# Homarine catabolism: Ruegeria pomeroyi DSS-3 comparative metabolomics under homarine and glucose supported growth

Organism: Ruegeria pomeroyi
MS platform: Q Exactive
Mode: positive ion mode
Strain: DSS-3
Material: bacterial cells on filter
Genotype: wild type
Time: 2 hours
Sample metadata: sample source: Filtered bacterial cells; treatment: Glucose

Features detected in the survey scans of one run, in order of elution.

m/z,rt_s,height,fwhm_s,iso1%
131.082,148,1.8e5,5,-
89.072,148,1.7e5,4,-
142.098,148,1.5e5,7,-
175.097,148,1.4e5,4,-
139.087,148,1.2e5,6,-
143.082,148,1.2e5,4,-
195.088,148,1.2e5,4,-
202.108,148,1.1e5,5,-
99.092,148,1.0e5,4,-
233.114,148,9.9e4,5,-
168.077,148,9.8e4,9,-
204.124,148,9.1e4,6,-
96.056,148,9.1e4,4,-
250.129,148,9.0e4,8,-
141.066,148,8.9e4,8,-
232.119,148,8.5e4,4,-
139.061,148,8.3e4,6,-
127.062,148,8.2e4,4,-
85.040,148,7.7e4,5,-
226.129,148,7.5e4,9,-
130.061,148,7.1e4,5,-
156.113,148,7.1e4,7,-
100.087,148,6.7e4,5,-
316.212,148,6.4e4,4,-
111.067,148,6.4e4,4,-
113.108,148,6.1e4,4,-
157.097,148,5.6e4,4,-
210.134,148,5.3e4,5,-
117.103,148,5.0e4,5,-
127.050,148,5.0e4,6,-
139.050,148,4.9e4,19,-
262.142,148,4.2e4,7,-
198.124,148,4.1e4,5,-
159.076,148,4.0e4,5,-
170.129,148,3.9e4,4,-
119.061,148,3.8e4,6,-
161.092,148,3.5e4,6,-
84.045,148,3.4e4,13,-
162.077,148,3.3e4,5,-
244.118,148,3.3e4,19,-
121.040,148,3.1e4,14,-
334.161,148,2.9e4,12,-
191.128,148,2.5e4,15,-
118.062,148,2.1e4,13,-
257.150,148,2.1e4,15,-
113.046,149,4.5e4,166,-
277.111,149,3.2e4,10,-
170.970,151,2.7e4,21,-
188.032,151,2.0e4,68,-
423.183,151,1.6e4,42,-
96.045,152,1.4e5,10,-
144.927,152,2.3e4,42,-
133.063,153,2.6e4,8,-
361.197,154,2.3e4,21,-
133.064,157,2.5e4,18,-
120.066,157,1.8e4,24,-
610.184,157,1.8e4,51,-
101.060,159,1.7e4,68,-
97.040,160,4.9e4,28,-
278.903,160,2.7e4,39,-
226.211,160,1.7e4,50,-
146.081,160,1.6e4,19,-
91.051,160,9.8e4,155,-
127.073,160,6.8e4,104,-
383.399,164,3.2e4,92,-
139.050,166,3.4e4,18,-
115.069,166,2.4e4,21,-
86.061,167,1.9e5,9,-
151.091,167,1.8e4,26,-
424.363,170,2.1e4,17,-
111.081,170,1.9e4,93,-
204.187,172,1.7e4,23,-
97.040,173,1.2e5,19,-
133.064,177,2.6e4,24,-
211.169,177,2.0e4,103,-
168.096,177,3.2e4,27,-
167.093,178,4.2e4,34,-
383.217,180,1.9e4,7,-
164.107,180,1.6e4,86,-
167.107,181,1.8e4,105,-
69.045,182,6.6e4,19,-
397.270,183,2.8e4,34,-
236.073,184,3.8e4,28,-
162.009,185,1.9e4,36,-
275.104,185,1.9e4,22,-
335.158,185,1.6e4,47,-
262.124,187,2.2e4,98,-
228.123,187,1.7e4,21,-
131.075,188,9.5e4,14,-
216.066,188,5.6e4,20,-
257.063,188,2.3e4,26,-
552.871,188,1.6e4,32,-
153.057,189,2.7e4,14,-
332.162,189,1.9e4,89,-
80.948,190,1.8e4,41,-
175.039,191,8.5e4,21,-
87.064,191,2.2e4,28,-
139.050,192,3.7e4,54,-
162.128,193,2.6e4,25,-
405.199,193,1.9e4,72,-
112.062,196,4.6e4,17,-
110.072,198,2.0e5,4,-
103.087,198,1.9e5,4,-
85.077,198,1.9e5,4,-
117.066,198,1.8e5,4,-
87.092,198,1.7e5,4,-
124.087,198,1.6e5,4,-
89.072,198,1.6e5,4,-
102.067,198,1.5e5,4,-
137.082,198,1.4e5,8,-
145.097,198,1.4e5,4,-
84.056,198,1.2e5,4,-
122.071,198,1.1e5,4,-
126.066,198,1.1e5,22,-
154.097,198,1.1e5,4,-
115.087,198,1.1e5,4,-
125.082,198,1.1e5,16,-
127.087,198,1.0e5,4,-
151.097,198,9.7e4,4,-
113.071,198,9.7e4,6,-
128.082,198,9.5e4,4,-
114.066,198,8.8e4,4,-
136.087,198,8.2e4,7,-
142.098,198,6.0e4,3,-
156.077,198,5.9e4,4,-
126.103,198,5.3e4,5,-
100.051,198,5.2e4,7,-
152.082,198,4.4e4,6,-
69.045,198,4.3e4,33,-
129.102,198,3.7e4,4,-
100.087,198,3.6e4,5,-
142.061,198,3.5e4,5,-
150.103,198,2.7e4,10,-
108.056,198,2.6e4,8,-
139.086,198,2.5e4,6,-
103.051,198,2.5e4,9,-
133.064,198,2.4e4,33,-
176.092,198,2.3e4,28,-
234.134,198,2.1e4,15,-
148.087,198,2.1e4,15,-
105.068,198,2.1e4,33,-
202.108,198,1.8e4,8,-
175.097,198,1.8e4,21,-
223.118,199,1.6e4,15,-
210.058,200,1.9e4,128,-
127.073,201,5.5e4,10,-
272.124,203,3.4e4,20,-
352.259,204,1.8e4,16,-
130.050,204,1.7e4,27,-
152.068,205,4.4e4,24,-
170.078,206,7.0e4,18,-
120.056,206,2.5e4,30,-
119.061,206,2.0e4,31,-
150.055,208,4.5e4,22,-
188.128,208,2.5e4,6,-
211.108,208,1.8e4,57,-
168.066,209,9.8e4,19,-
172.097,209,1.8e4,9,-
125.079,210,2.7e4,19,-
115.123,210,1.8e4,51,-
106.053,210,5.1e4,343,-
170.100,210,3.6e4,27,-
97.084,210,2.7e4,21,-
159.076,210,1.6e4,57,-
172.091,211,1.2e5,21,-
154.080,211,6.7e4,24,-
125.037,211,1.8e4,35,-
150.077,212,3.2e4,18,-
224.164,212,2.2e4,90,-
165.066,214,4.8e4,29,-
289.114,215,3.4e4,30,-
218.936,215,1.7e4,74,-
172.096,215,1.7e4,6,-
138.091,218,8.3e4,85,-
153.066,218,1.8e4,16,-
85.077,219,1.4e5,4,-
127.073,219,5.5e4,19,-
231.985,219,3.2e4,23,-
118.062,219,1.7e4,18,-
134.060,220,6.4e4,12,-
209.102,220,3.7e4,27,-
226.128,220,1.8e4,21,-
475.297,221,2.4e4,156,-
183.102,221,2.0e4,95,-
137.082,222,2.0e4,19,-
173.100,223,4.4e4,13,-
124.076,223,3.2e4,20,-
141.066,224,1.2e5,18,-
252.109,226,1.6e5,32,13
74.061,227,1.4e5,56,-
298.090,227,2.2e4,27,-
276.108,228,1.4e5,30,16
123.117,228,1.7e4,28,-
321.166,229,2.2e4,30,-
199.181,230,1.7e4,14,-
282.120,231,4.0e4,33,-
218.073,231,2.6e4,18,-
239.089,232,2.2e4,6,-
140.082,233,8.4e4,4,-
156.077,233,2.9e4,4,-
